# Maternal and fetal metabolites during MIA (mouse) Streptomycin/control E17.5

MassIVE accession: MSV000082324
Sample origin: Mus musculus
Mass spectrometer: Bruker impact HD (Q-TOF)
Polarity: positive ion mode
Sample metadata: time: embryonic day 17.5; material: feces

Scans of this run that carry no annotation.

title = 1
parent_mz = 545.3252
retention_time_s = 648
m/z (Th)	I(rel) %
114.058	5
116.068	6
123.117	8
137.059	9
142.030	4
153.058	6
172.092	5
176.971	7
181.021	7
198.090	6
200.128	7
216.954	5
257.033	4
263.135	12
278.102	6
304.924	5
333.223	5
381.754	7
397.348	5
417.326	5
417.373	14
418.366	8
442.434	6
481.553	5
504.339	7
507.497	5
520.781	5
524.416	6
542.376	9
542.442	8
543.317	6
543.351	6
543.504	5
543.565	6
543.795	5
545.321	100

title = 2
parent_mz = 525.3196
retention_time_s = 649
m/z (Th)	I(rel) %
93.071	7
96.039	8
107.086	7
118.088	7
136.047	7
137.057	6
146.076	7
153.088	6
175.131	6
184.062	9
217.055	7
222.008	7
252.147	9
259.148	6
279.237	9
283.173	7
283.289	6
323.902	7
355.314	6
361.235	8
368.390	6
394.330	6
400.247	7
402.756	8
420.060	6
424.371	8
459.351	6
479.299	7
480.390	8
484.979	9
491.318	8
507.352	8
510.312	8
522.372	10
523.334	7
525.320	100

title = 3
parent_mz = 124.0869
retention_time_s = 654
m/z (Th)	I(rel) %
102.946	15
116.974	6
124.085	100

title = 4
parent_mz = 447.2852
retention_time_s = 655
m/z (Th)	I(rel) %
83.087	2
95.086	5
109.100	3
111.112	2
155.009	3
163.075	2
165.091	17
166.093	4
176.976	2
183.041	2
189.037	2
195.001	2
205.120	3
205.189	2
207.178	2
219.051	2
230.143	2
233.154	2
271.042	2
295.313	3
303.228	3
352.225	2
370.853	2
408.203	2
413.732	2
417.761	2
419.375	2
425.779	2
426.260	2
427.356	15
428.359	13
429.370	3
445.245	3
445.300	2
445.366	7
447.285	100

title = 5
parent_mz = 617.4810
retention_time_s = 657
m/z (Th)	I(rel) %
81.071	4
92.061	3
137.058	3
138.055	3
177.055	4
205.160	3
220.138	4
261.227	3
265.063	3
267.943	3
291.222	5
320.038	3
321.236	4
335.209	5
336.337	3
337.239	4
344.768	3
348.255	7
361.332	3
366.259	3
387.356	3
469.229	3
472.944	3
530.213	3
557.346	4
558.035	4
572.420	3
578.358	3
600.484	3
601.473	4
614.363	6
614.446	5
615.405	4
615.443	19
615.595	4
617.474	100

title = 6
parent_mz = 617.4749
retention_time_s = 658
m/z (Th)	I(rel) %
145.102	2
147.117	2
163.108	4
168.044	2
171.142	3
184.074	3
204.975	2
210.923	3
249.161	2
253.223	4
263.219	3
292.937	2
293.215	3
294.766	2
294.809	2
332.928	2
334.244	5
337.235	6
348.255	5
349.231	3
352.139	2
367.268	3
391.977	3
448.288	2
455.989	3
540.012	3
555.395	2
564.078	2
600.484	5
601.453	3
605.894	2
613.217	2
614.430	7
615.458	28
615.969	4
617.475	100

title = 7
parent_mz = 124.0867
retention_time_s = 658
m/z (Th)	I(rel) %
115.968	11
124.087	100

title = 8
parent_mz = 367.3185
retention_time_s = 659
m/z (Th)	I(rel) %
81.071	4
83.048	3
85.103	2
95.976	3
135.124	3
141.071	2
151.072	3
158.995	2
182.779	3
182.899	2
188.004	2
224.139	2
225.031	2
231.212	2
285.274	3
286.023	3
303.154	2
308.155	3
322.261	3
323.262	6
323.949	3
326.327	2
327.344	2
331.255	3
331.770	4
359.213	3
359.250	4
360.245	2
361.247	2
365.089	3
365.141	3
365.185	2
365.256	5
365.302	40
365.740	3
367.320	100

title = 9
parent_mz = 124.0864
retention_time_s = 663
m/z (Th)	I(rel) %
101.949	5
115.961	12
116.945	9
124.085	100

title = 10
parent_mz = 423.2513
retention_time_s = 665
m/z (Th)	I(rel) %
83.050	20
105.073	31
130.999	20
140.004	24
140.984	27
144.036	19
145.017	31
147.014	21
147.117	21
149.113	23
165.087	76
165.999	19
170.005	21
173.006	28
174.995	33
175.103	26
191.025	51
191.178	37
203.023	31
205.193	29
219.136	24
246.079	21
269.175	20
295.235	21
304.172	30
358.322	19
359.138	19
359.209	33
377.233	49
377.342	37
382.244	21
384.150	20
395.231	100
400.238	53
401.243	20
421.355	36

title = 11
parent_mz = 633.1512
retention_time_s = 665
m/z (Th)	I(rel) %
79.059	3
131.087	3
149.093	2
165.085	2
206.134	3
216.136	6
223.032	4
224.062	3
225.044	6
227.044	3
285.010	7
297.069	3
299.067	5
301.061	6
355.077	5
356.068	4
357.068	13
371.103	4
372.780	2
373.096	14
374.100	3
375.092	3
419.007	3
429.040	3
447.118	3
538.528	4
599.422	3
618.446	3
618.480	3
621.283	2
630.433	4
630.473	4
631.390	6
631.449	5
631.567	3
633.149	100

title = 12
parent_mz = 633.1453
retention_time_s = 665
m/z (Th)	I(rel) %
97.028	3
145.089	3
148.119	4
167.056	4
173.085	3
191.999	3
199.146	3
200.120	6
201.114	5
203.126	5
223.064	6
224.061	5
225.043	4
225.069	3
226.051	6
227.038	10
299.056	8
301.062	5
355.068	6
356.070	8
357.067	14
359.061	3
361.031	3
371.101	8
372.095	4
373.095	17
374.102	8
447.120	5
538.518	4
630.415	3
630.463	6
631.415	5
631.464	4
631.535	4
631.609	3
633.151	100

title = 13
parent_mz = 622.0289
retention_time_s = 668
m/z (Th)	I(rel) %
87.044	11
123.117	8
124.122	7
135.117	8
154.138	6
175.150	9
204.088	8
204.145	6
212.914	8
233.172	7
284.208	6
284.692	6
290.906	6
293.229	6
293.284	8
331.949	9
348.242	12
349.297	6
351.953	10
397.226	6
477.990	6
481.420	15
482.436	9
523.488	6
540.013	13
600.475	8
601.467	7
618.459	8
619.354	8
619.425	10
619.468	10
619.557	7
620.380	7
620.445	11
620.510	6
622.023	100

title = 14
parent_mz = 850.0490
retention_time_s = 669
m/z (Th)	I(rel) %
86.097	7
172.073	9
262.252	8
297.082	6
305.253	6
312.244	6
320.937	6
357.935	6
366.147	6
384.377	10
410.233	7
444.228	8
469.302	6
523.299	6
526.323	6
535.902	6
543.954	7
560.348	6
560.828	6
562.304	8
575.500	6
576.536	6
600.463	8
661.507	6
675.985	13
677.014	6
695.974	6
784.491	6
807.647	6
807.994	100
809.013	7
832.561	6
835.522	6
846.504	12
846.621	9
850.041	32

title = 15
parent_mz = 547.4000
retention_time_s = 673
m/z (Th)	I(rel) %
84.050	4
115.965	9
122.104	4
139.065	8
148.048	7
162.123	5
175.144	5
177.115	4
197.134	6
212.102	5
245.940	4
255.123	5
316.116	4
318.222	4
336.294	4
342.310	4
354.161	4
374.244	6
383.163	4
402.754	5
414.231	4
417.267	4
417.367	15
418.380	4
419.293	5
421.327	65
422.341	17
423.414	4
446.376	6
474.177	4
509.977	5
526.454	4
527.886	4
537.003	7
537.930	5
547.396	100

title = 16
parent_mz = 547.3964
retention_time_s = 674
m/z (Th)	I(rel) %
125.056	3
131.070	2
137.057	3
145.104	2
196.934	2
201.170	3
202.119	2
205.081	2
224.025	2
243.192	2
265.199	2
287.191	2
291.225	3
365.207	2
375.266	2
403.323	3
417.375	6
418.372	3
421.327	34
422.332	9
423.330	3
469.506	2
473.369	3
526.446	2
527.389	2
527.992	6
531.451	4
533.448	2
536.996	5
537.480	4
539.501	4
541.919	2
544.521	2
545.361	3
545.399	4
547.396	100

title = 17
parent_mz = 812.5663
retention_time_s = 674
m/z (Th)	I(rel) %
184.071	14
326.303	7
534.518	5
552.454	3
552.535	100
553.537	32
554.535	7
650.513	13
808.574	4
809.575	3
812.567	19

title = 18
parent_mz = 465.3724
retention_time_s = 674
m/z (Th)	I(rel) %
142.079	5
147.045	8
147.119	4
150.063	4
152.054	5
170.009	6
175.153	6
189.009	6
189.139	6
203.106	5
209.151	6
240.038	6
256.218	9
272.070	7
272.933	7
275.284	5
292.031	6
310.306	6
318.921	7
337.241	6
367.435	6
372.996	4
376.259	5
403.355	8
405.276	6
417.362	7
424.345	5
435.381	10
443.060	10
445.258	5
446.421	5
455.846	6
459.198	8
459.673	6
463.355	46
465.369	100

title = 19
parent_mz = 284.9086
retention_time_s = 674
m/z (Th)	I(rel) %
84.088	29
85.102	27
109.103	22
113.056	24
116.974	24
130.121	26
173.095	20
176.151	17
192.878	22
194.870	29
197.121	24
215.161	37
220.870	35
228.891	55
230.062	27
230.889	45
233.901	100
237.218	31
240.217	15
242.288	26
247.969	27
253.916	34
256.914	22
258.883	21
261.895	29
263.886	21
267.133	25
279.911	26
281.898	65
283.079	27
283.249	26

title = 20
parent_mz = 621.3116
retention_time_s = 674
m/z (Th)	I(rel) %
124.007	2
175.134	2
177.055	2
218.156	2
253.216	4
280.828	2
311.946	2
336.949	3
348.257	11
431.187	6
432.190	2
433.235	3
445.200	5
446.229	3
447.210	4
459.213	3
460.226	7
461.229	6
462.234	2
474.245	2
489.230	2
491.235	2
503.215	2
505.214	3
510.329	3
533.251	8
561.286	18
562.288	9
589.269	2
593.271	7
594.285	3
600.476	5
618.480	9
619.374	7
619.487	14
621.308	100

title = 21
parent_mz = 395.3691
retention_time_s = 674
m/z (Th)	I(rel) %
81.069	15
83.085	17
85.101	12
97.103	7
105.069	14
111.121	6
125.129	7
129.064	6
131.083	10
133.101	10
133.972	6
135.118	8
137.132	8
145.099	12
147.116	17
149.131	20
159.097	7
159.117	21
161.136	9
173.130	9
183.065	7
191.179	8
199.143	14
212.154	8
213.184	9
227.182	11
280.132	7
283.116	7
284.746	6
287.267	11
337.702	7
385.286	8
393.201	8
393.324	7
393.759	13
395.366	100

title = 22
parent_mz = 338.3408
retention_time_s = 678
m/z (Th)	I(rel) %
83.085	7
84.091	7
86.059	6
88.006	7
95.087	10
97.102	15
111.079	5
111.102	5
111.121	8
114.094	10
117.037	8
119.087	12
121.093	12
123.113	5
125.129	6
128.108	6
134.095	5
139.111	6
163.047	7
172.170	6
176.978	8
177.053	9
178.062	6
183.020	6
191.163	6
195.066	8
196.175	6
219.212	6
228.233	6
248.240	6
250.770	6
303.319	13
309.180	6
321.306	9
324.712	7
338.343	100

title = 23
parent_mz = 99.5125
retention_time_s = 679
m/z (Th)	I(rel) %
78.237	19
88.002	43
89.002	48
95.630	29
97.011	78
97.515	65
99.513	100

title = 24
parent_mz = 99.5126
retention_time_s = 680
m/z (Th)	I(rel) %
76.933	20
87.010	20
88.005	49
89.003	25
97.010	100
98.008	43

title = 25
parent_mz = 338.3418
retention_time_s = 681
m/z (Th)	I(rel) %
95.089	12
97.068	9
97.103	6
99.081	7
100.074	6
109.100	5
111.081	7
112.118	5
123.117	10
125.121	5
137.131	5
147.108	6
162.982	6
176.047	6
177.051	9
181.016	6
184.069	7
189.005	6
196.011	5
196.194	7
212.010	6
223.209	6
224.167	6
249.084	6
252.940	9
257.103	6
277.178	6
281.255	7
296.348	5
298.324	8
301.016	7
303.305	8
319.192	8
319.681	9
321.318	18
338.345	100

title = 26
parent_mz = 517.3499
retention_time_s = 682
m/z (Th)	I(rel) %
118.089	2
138.094	2
165.014	2
208.124	2
209.114	2
221.126	2
234.152	2
235.057	3
243.227	2
260.173	2
299.250	2
347.205	2
370.237	2
372.251	1
384.764	2
385.308	2
387.291	2
403.313	2
417.109	2
417.237	2
427.233	2
433.843	2
438.853	2
440.307	1
444.384	2
461.298	2
472.950	2
473.347	5
479.353	2
483.324	2
488.315	2
494.201	2
496.450	2
514.281	2
515.365	13
517.349	100

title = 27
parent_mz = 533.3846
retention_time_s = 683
m/z (Th)	I(rel) %
79.052	3
93.068	4
121.105	3
125.133	5
145.027	16
177.019	5
177.053	100
178.061	10
179.069	3
235.202	3
282.275	4
305.125	4
305.147	6
361.199	4
417.266	3
473.317	13
476.254	5
495.291	11
531.333	4
531.392	4

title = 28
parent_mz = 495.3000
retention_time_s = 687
m/z (Th)	I(rel) %
80.939	3
85.102	2
98.990	4
128.076	3
170.979	2
174.101	2
184.075	3
187.030	5
197.079	2
203.983	3
205.015	3
211.086	3
229.043	3
234.836	3
239.092	3
251.903	3
275.090	3
275.194	3
280.136	3
284.286	3
305.134	3
311.115	3
349.034	5
351.297	3
424.285	5
448.247	3
475.442	3
476.336	4
479.375	3
480.393	4
492.518	3
493.093	4
493.375	4
493.419	4
493.546	8
495.297	100

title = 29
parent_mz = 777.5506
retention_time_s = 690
m/z (Th)	I(rel) %
87.043	2
109.068	2
119.084	3
126.021	2
177.053	3
184.067	6
186.088	2
204.054	2
227.144	3
228.112	2
242.051	2
253.096	2
258.173	2
278.994	2
315.922	2
338.250	2
354.286	2
365.266	12
366.225	2
366.266	2
391.284	6
435.175	2
435.272	15
436.286	2
458.905	2
463.272	2
480.282	3
684.492	2
694.003	3
724.805	2
746.959	2
773.530	3
774.477	2
774.530	5
775.592	6
777.546	100

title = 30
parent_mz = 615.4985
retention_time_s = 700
m/z (Th)	I(rel) %
87.044	8
109.087	7
113.093	8
117.093	17
133.105	11
149.132	9
151.063	7
161.133	12
206.138	13
233.224	11
256.913	7
261.228	20
263.238	14
290.730	8
317.178	8
325.275	7
333.257	7
335.208	9
335.261	19
337.217	10
337.281	19
347.253	15
348.255	12
390.274	7
489.371	8
535.238	7
552.369	8
567.203	9
596.465	8
597.475	13
600.465	13
612.389	10
612.450	13
613.269	7
613.384	22
615.502	100

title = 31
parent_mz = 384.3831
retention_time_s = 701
m/z (Th)	I(rel) %
80.053	7
101.092	10
122.095	17
156.065	11
169.081	10
179.958	11
190.032	11
196.001	10
228.934	4
234.894	7
239.185	11
242.059	10
244.887	7
270.171	16
275.997	5
279.228	6
287.073	10
303.299	6
319.896	8
325.012	9
338.343	11
341.188	15
349.330	7
363.833	11
365.177	9
366.364	7
384.386	100

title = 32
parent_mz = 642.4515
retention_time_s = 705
m/z (Th)	I(rel) %
99.080	8
201.116	10
202.120	20
216.134	15
217.144	14
321.237	42
335.155	12
336.163	27
347.255	88
348.157	9
348.249	10
349.166	26
350.175	33
351.178	27
362.172	11
364.192	16
365.198	13
366.209	12
390.203	10
391.208	9
404.221	68
405.223	20
472.287	76
473.296	17
474.290	10
608.412	21
609.414	30
610.421	10
610.444	11
624.443	99
625.445	58
626.438	19
627.423	17
640.417	22
640.912	22
642.453	100

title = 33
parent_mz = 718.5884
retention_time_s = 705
m/z (Th)	I(rel) %
184.073	12
243.140	3
247.811	3
254.247	7
255.813	4
262.250	6
266.282	10
267.266	4
272.254	4
282.277	6
284.296	18
285.239	4
299.261	6
303.307	4
306.278	22
307.285	8
308.295	13
309.302	5
313.273	5
326.306	4
501.346	4
517.470	4
520.513	15
521.518	5
536.494	6
538.520	57
539.525	24
540.514	5
556.441	4
556.530	100
557.534	24
558.541	6
697.558	5
714.904	4
715.487	5
715.545	4

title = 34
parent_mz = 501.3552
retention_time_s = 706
m/z (Th)	I(rel) %
81.071	1
82.066	1
123.117	1
129.050	1
137.001	1
181.160	1
202.130	1
207.101	1
213.041	1
235.055	1
247.085	1
263.079	1
283.204	1
308.226	1
313.288	1
347.733	1
357.273	1
358.280	1
375.287	15
376.287	4
394.299	1
397.347	1
399.235	1
421.772	1
421.807	1
441.332	1
445.321	1
454.276	1
454.413	1
460.867	1
481.441	1
488.363	1
498.364	2
499.005	1
499.349	1
501.354	100

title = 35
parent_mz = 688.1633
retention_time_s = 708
m/z (Th)	I(rel) %
93.068	20
95.084	17
167.055	23
184.081	18
223.063	61
225.036	24
267.004	18
282.283	34
285.015	20
287.186	17
299.060	42
347.243	19
355.073	42
359.033	17
361.239	23
387.250	36
400.980	17
401.977	22
415.033	35
418.996	36
420.000	21
420.995	44
432.075	20
489.059	31
505.094	34
506.085	22
551.466	19
552.532	21
653.130	44
654.118	17
655.128	36
685.418	22
685.455	28
685.505	100
686.488	21
688.165	59

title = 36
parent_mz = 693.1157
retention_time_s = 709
m/z (Th)	I(rel) %
101.061	4
133.101	5
147.111	2
204.087	3
225.066	3
226.041	3
254.996	2
275.273	3
282.280	7
288.260	3
299.257	3
313.273	3
340.324	3
361.030	2
420.994	6
518.512	2
532.528	3
551.489	3
552.502	6
552.529	7
553.533	3
554.547	3
631.473	3
656.111	5
662.784	3
669.238	2
672.506	2
689.431	5
689.556	3
690.166	3
690.428	4
690.469	4
690.519	7
691.446	6
691.495	7
693.118	100

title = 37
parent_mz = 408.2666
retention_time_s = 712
m/z (Th)	I(rel) %
83.083	7
97.028	12
109.029	10
122.997	5
159.115	5
165.088	5
189.029	7
190.015	8
215.035	6
219.066	5
239.237	6
247.211	5
249.028	5
268.173	7
269.126	7
280.117	5
334.080	6
336.736	6
354.185	8
356.234	6
371.272	9
386.253	6
386.752	10
387.250	7
387.756	100
388.258	26
388.748	39
389.198	6
389.232	11
389.258	8
391.341	6
395.757	6
396.760	14
397.013	5
397.262	7
406.336	14

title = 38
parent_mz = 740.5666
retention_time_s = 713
m/z (Th)	I(rel) %
81.075	1
95.087	1
117.093	1
172.119	1
184.071	2
189.126	1
299.270	1
306.271	1
308.298	1
310.321	1
329.273	1
331.378	1
337.267	1
449.276	1
501.219	1
510.296	1
528.350	4
578.512	5
579.511	1
580.516	1
597.479	2
598.492	1
683.393	1
711.493	1
722.557	1
722.619	1
736.459	1
736.578	1
736.813	1
737.513	2
737.555	2
738.434	1
738.549	15
738.631	1
738.998	1
740.564	100

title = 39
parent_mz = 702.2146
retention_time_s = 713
m/z (Th)	I(rel) %
87.040	19
121.099	9
167.051	10
184.072	42
223.061	34
225.045	16
226.040	9
262.256	16
266.997	12
281.056	13
285.007	22
297.081	9
299.062	31
303.011	8
355.069	100
356.069	39
357.065	16
359.031	22
360.026	11
371.101	87
372.098	20
429.090	12
430.086	10
445.120	32
446.121	12
560.476	16
667.179	9
669.182	9
682.571	9
698.446	34
698.952	39
699.450	22
699.505	25
700.470	15
700.535	19
702.204	16

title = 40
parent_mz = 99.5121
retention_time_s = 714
m/z (Th)	I(rel) %
80.939	13
88.008	41
97.009	100
98.002	17
